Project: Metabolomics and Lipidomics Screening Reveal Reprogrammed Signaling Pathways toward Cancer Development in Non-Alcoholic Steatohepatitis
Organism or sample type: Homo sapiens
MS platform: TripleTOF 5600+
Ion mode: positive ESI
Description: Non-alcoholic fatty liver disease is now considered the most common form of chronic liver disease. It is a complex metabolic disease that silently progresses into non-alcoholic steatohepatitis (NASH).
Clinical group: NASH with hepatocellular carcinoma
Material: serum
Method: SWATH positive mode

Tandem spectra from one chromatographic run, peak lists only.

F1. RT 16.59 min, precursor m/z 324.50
strong (>30%): 112.895 282.277 285.207 304.298 307.240 312.324 314.337 316.286 317.113
medium (5-30%): 251.012 283.280 293.203 295.223 311.219

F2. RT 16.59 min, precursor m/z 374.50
strong (>30%): 119.049 149.023 237.111 355.070 365.170 365.287
medium (5-30%): 220.170 327.251 351.199 353.211 357.273 367.183 371.208 372.300

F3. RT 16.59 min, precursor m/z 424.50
strong (>30%): 416.319 417.323
medium (5-30%): 323.274 324.280 341.285 342.292 403.247 415.143 418.322
weak (<5%): 112.895 135.118 414.298 417.144 422.287

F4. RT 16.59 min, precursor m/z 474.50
strong (>30%): 184.073 195.138 341.017 416.316 445.117 472.280
medium (5-30%): 104.108 135.117 337.271 417.316 429.087 449.286 464.312 466.305

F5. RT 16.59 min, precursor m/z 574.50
strong (>30%): 558.294 559.297
medium (5-30%): 162.955 184.072 499.220 500.222 555.181 556.179 560.294 561.299 568.147 568.340 569.150 569.342

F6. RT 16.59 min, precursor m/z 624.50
strong (>30%): 616.175 617.180
medium (5-30%): 355.067 356.068 357.067 557.164 558.292 606.292 610.184 611.176 612.179 614.177 617.363 618.180

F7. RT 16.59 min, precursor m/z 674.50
strong (>30%): 616.180 617.178 654.133
medium (5-30%): 329.152 341.021 429.089 558.296 610.149 614.179 653.176 655.140 661.269 669.317 674.508

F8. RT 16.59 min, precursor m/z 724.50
strong (>30%): 184.072 329.143 395.138 558.294 559.299 616.162 655.124 701.150 701.213 701.551 702.555 713.264 717.375 722.121

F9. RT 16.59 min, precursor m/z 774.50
strong (>30%): 395.124 558.294 616.185 693.272 750.468 754.334 758.224 759.227 760.231 761.238 764.435 769.414
medium (5-30%): 755.386 771.346

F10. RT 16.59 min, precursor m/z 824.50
strong (>30%): 510.236 558.298 559.290 616.177 617.178 768.016 806.944 808.482 810.368 811.403 814.528 817.310 819.372 820.402

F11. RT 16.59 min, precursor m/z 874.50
strong (>30%): 558.300 559.310 604.482 616.171 708.456 852.560 856.467 858.541 862.532 863.409 865.426 867.536 869.543
medium (5-30%): 864.567

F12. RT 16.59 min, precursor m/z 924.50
strong (>30%): 558.293 616.176 909.415
medium (5-30%): 660.418 692.368 838.264 903.473 905.588 911.423 912.402 913.983 914.519 915.403 921.520

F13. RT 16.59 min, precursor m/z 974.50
strong (>30%): 520.280 542.333 558.296 616.172 858.210 916.182 966.529 972.606
medium (5-30%): 559.303 692.395 712.320 862.184 954.658 962.556

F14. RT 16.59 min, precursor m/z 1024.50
strong (>30%): 558.290
medium (5-30%): 520.339 521.351 559.305 616.165 978.075 999.631 1004.078 1006.539 1008.087 1008.565 1011.539 1014.064 1014.968

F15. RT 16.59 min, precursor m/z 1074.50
strong (>30%): 558.293 559.300 1054.464 1056.920 1058.325 1061.656
medium (5-30%): 520.314 582.314 616.183 1051.339 1064.615 1068.978 1070.489 1071.499

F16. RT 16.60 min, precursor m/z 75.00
strong (>30%): 59.048
medium (5-30%): 51.021 53.001 53.037 55.052 60.079 69.045 70.067 72.081
weak (<5%): 58.034 58.060

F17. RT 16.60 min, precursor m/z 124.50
strong (>30%): 58.066 118.087
medium (5-30%): 59.049 59.073 65.040 72.081 73.065 77.039 91.054 93.060 107.069 119.089 121.030 122.096

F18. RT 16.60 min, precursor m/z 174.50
strong (>30%): 107.050 135.046 149.024 158.155
medium (5-30%): 59.049 73.065 91.054 105.071 133.064 152.147 163.041 163.130 170.098 171.149

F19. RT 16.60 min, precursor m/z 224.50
strong (>30%): 119.049 149.023 159.066 165.053 205.158 217.106 220.180
medium (5-30%): 57.070 73.064 77.038 157.100 206.163 214.252 219.175

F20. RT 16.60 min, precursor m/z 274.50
strong (>30%): 149.021 270.313
medium (5-30%): 150.024 158.188 205.085 256.299 271.318
weak (<5%): 57.069 121.028

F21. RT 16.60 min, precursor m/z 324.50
strong (>30%): 112.895 240.226 282.278 304.300 312.326 313.232 314.341 317.118 318.288
medium (5-30%): 185.079 283.282 285.200 307.247 320.294

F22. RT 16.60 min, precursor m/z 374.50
strong (>30%): 119.049 149.023 237.111 266.999
medium (5-30%): 257.069 351.196 355.069 357.133 358.282 365.168 365.286 366.194 371.099 371.260

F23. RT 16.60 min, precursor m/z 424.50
strong (>30%): 416.318
medium (5-30%): 323.278 341.283 403.249 417.321 418.327
weak (<5%): 76.040 213.162 324.276 409.194 415.153

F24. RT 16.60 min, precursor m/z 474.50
strong (>30%): 184.073 195.138 416.315 445.115 472.280
medium (5-30%): 104.105 135.115 337.271 341.017 429.086 434.325 449.287 464.313 466.301

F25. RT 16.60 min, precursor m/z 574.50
strong (>30%): 558.295 559.298
medium (5-30%): 162.955 184.073 466.295 499.224 500.223 555.184 556.189 560.294 561.307 568.147 568.335 569.334

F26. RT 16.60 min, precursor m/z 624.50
strong (>30%): 616.180 617.180
medium (5-30%): 355.072 557.164 558.290 606.298 610.184 611.188 612.183 614.188 618.177
weak (<5%): 221.084 558.165 607.312

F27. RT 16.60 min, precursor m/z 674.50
strong (>30%): 616.178 617.178 654.142
medium (5-30%): 329.151 429.090 558.294 614.179 618.190 655.137 661.254 662.276 670.374 672.142 674.503

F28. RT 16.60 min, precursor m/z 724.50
strong (>30%): 184.074 558.289 616.172 617.175 655.137 656.135 701.149 701.555 702.547 703.393 708.421 709.432 710.387 715.240

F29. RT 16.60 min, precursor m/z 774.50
strong (>30%): 281.048 415.120 558.297 616.177 634.223 693.265 758.213 759.222 759.279 759.505 760.205 760.247 760.520 766.488

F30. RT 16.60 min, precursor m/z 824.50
strong (>30%): 355.065 558.295 616.172 801.431 803.440 804.424 807.435 808.513 812.505 815.523 819.368
medium (5-30%): 808.319 809.391 821.536

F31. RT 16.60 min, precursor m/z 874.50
strong (>30%): 520.270 558.293 559.308 582.308 616.186 850.426 854.459 863.430 867.613 868.627 872.505
medium (5-30%): 546.513 560.298 617.203

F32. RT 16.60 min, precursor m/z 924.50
strong (>30%): 558.298 559.301 616.182 690.376 692.382 694.370 708.353 906.281 907.443 908.234 911.674 915.535 920.511 921.516

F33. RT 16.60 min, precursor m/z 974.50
strong (>30%): 542.320 558.292 616.179 617.182 846.245 952.592 965.467 969.552
medium (5-30%): 812.312 952.488 956.383 966.181 972.151 972.456

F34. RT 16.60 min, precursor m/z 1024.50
strong (>30%): 558.289 559.293 1015.379
medium (5-30%): 582.295 616.175 617.178 1003.418 1005.522 1006.081 1006.585 1007.540 1013.605 1014.361 1019.580

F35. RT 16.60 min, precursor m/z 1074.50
strong (>30%): 558.296 559.304 560.306 582.300 616.175 1051.425 1052.510 1054.341 1058.491 1059.520 1062.621 1064.471 1065.804 1070.785

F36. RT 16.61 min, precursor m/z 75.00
strong (>30%): 59.050 69.045
medium (5-30%): 53.004 58.028 60.080 61.032 70.064 72.083

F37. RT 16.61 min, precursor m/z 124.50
strong (>30%): 58.066 59.050 118.087
medium (5-30%): 59.073 65.039 72.081 73.066 77.040 91.054 108.080 117.063 119.092 121.030 122.096

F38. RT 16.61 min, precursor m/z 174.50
strong (>30%): 135.043 149.023 158.153
medium (5-30%): 73.063 102.091 112.894 135.100 145.070 149.117 157.086 158.099 163.038 170.096 171.103

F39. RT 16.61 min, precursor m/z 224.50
strong (>30%): 119.049 149.023 205.163 220.186
medium (5-30%): 91.054 93.069 121.028 129.066 159.068 165.055 179.110 207.161 217.108 222.117

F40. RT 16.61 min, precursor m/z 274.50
strong (>30%): 149.023 270.316
medium (5-30%): 57.069 121.027 150.026 158.190 205.086 256.297 271.320
weak (<5%): 195.106 201.051

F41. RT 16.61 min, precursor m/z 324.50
strong (>30%): 69.071 95.087 98.985 112.896 199.175 282.283 283.284 293.214 304.296 307.252 311.212 312.331 314.345 317.114

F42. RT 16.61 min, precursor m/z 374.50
strong (>30%): 119.049 149.025 237.113
medium (5-30%): 112.896 197.080 221.164 257.078 354.212 355.070 361.211 364.276 365.154 365.283 367.190

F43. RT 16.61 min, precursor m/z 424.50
strong (>30%): 416.314 417.320
medium (5-30%): 323.275 341.283 403.236 409.270 415.154 418.326
weak (<5%): 185.119 383.229 405.245 413.236 416.149 419.315

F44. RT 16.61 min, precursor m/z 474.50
strong (>30%): 135.116 184.072 195.139 341.017 416.314 445.118 466.304 472.284
medium (5-30%): 104.106 417.320 429.091 449.291 462.160 464.308

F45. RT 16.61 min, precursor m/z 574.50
strong (>30%): 555.188 558.297 559.301
medium (5-30%): 184.075 466.302 499.225 523.225 556.186 560.299 561.306 568.150 568.342 569.155 569.343

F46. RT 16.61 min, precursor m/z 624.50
strong (>30%): 616.180 617.184
medium (5-30%): 355.071 557.160 558.296 610.186 611.188 612.186 614.180 618.179
weak (<5%): 356.070 606.300 613.196 615.188

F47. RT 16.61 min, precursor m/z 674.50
strong (>30%): 616.175 617.179
medium (5-30%): 329.150 429.088 610.146 614.178 618.180 654.134 655.135 660.453 661.269 661.384 672.140 674.501

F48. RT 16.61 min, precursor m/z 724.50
strong (>30%): 184.072 558.289 616.175 617.184 655.134 701.139 701.209 701.556 707.434 708.289 711.418 715.259 718.363 720.438

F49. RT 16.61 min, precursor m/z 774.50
strong (>30%): 395.132 499.231 558.299 616.187 693.286 757.376 758.224 759.257 759.317 760.236 761.243 762.403 770.515
medium (5-30%): 762.242

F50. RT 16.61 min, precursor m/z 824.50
strong (>30%): 558.297 616.184 617.188 804.335 808.494 819.375 819.411 821.342
medium (5-30%): 499.216 813.387 815.387 816.784 818.352 822.354

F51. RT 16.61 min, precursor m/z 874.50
strong (>30%): 499.222 556.530 558.290 559.301 582.297 616.180 617.171 680.396 830.433 853.473 856.521 862.558 865.978 867.489

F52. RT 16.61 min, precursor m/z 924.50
strong (>30%): 558.295 559.304 616.183 634.416 750.327 797.442 902.573 906.280 906.481 911.411 911.584 918.706 921.501 922.035

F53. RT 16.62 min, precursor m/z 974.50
strong (>30%): 542.328 558.304 559.302 616.175 617.186 708.345 712.364 952.497 963.559 968.583 971.457
medium (5-30%): 532.280 620.438 900.185

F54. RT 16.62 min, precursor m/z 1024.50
strong (>30%): 558.299 616.193
medium (5-30%): 559.303 582.306 617.197 936.111 958.157 1002.269 1005.903 1006.131 1008.108 1011.895 1019.621 1021.396

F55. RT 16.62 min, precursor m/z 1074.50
strong (>30%): 558.293 616.178
medium (5-30%): 510.264 544.314 559.299 617.168 1051.465 1052.586 1053.562 1058.809 1063.571 1066.257 1071.456 1072.394

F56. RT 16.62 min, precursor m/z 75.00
strong (>30%): 59.050
medium (5-30%): 53.003 53.039 60.045 60.081 61.030 69.045 70.050 72.083
weak (<5%): 52.025 54.005 58.029 70.065 73.066

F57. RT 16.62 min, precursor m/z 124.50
strong (>30%): 58.064 118.085
medium (5-30%): 59.048 59.072 65.038 72.081 73.064 77.038 91.054 93.055 108.077 119.085 121.029 122.097

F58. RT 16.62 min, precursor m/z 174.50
strong (>30%): 59.048 73.064 91.053 135.043 135.100 149.023 158.152 162.118 163.037
medium (5-30%): 77.038 102.090 112.895 158.097 159.158

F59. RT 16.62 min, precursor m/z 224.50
strong (>30%): 119.049 149.026 159.069 165.058 205.160 207.168 220.182
medium (5-30%): 91.057 93.071 129.067 195.126 206.162 217.110 219.178

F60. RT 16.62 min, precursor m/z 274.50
strong (>30%): 149.025 270.318
medium (5-30%): 150.028 158.193 205.088 256.302 271.320
weak (<5%): 57.070 121.031 253.265
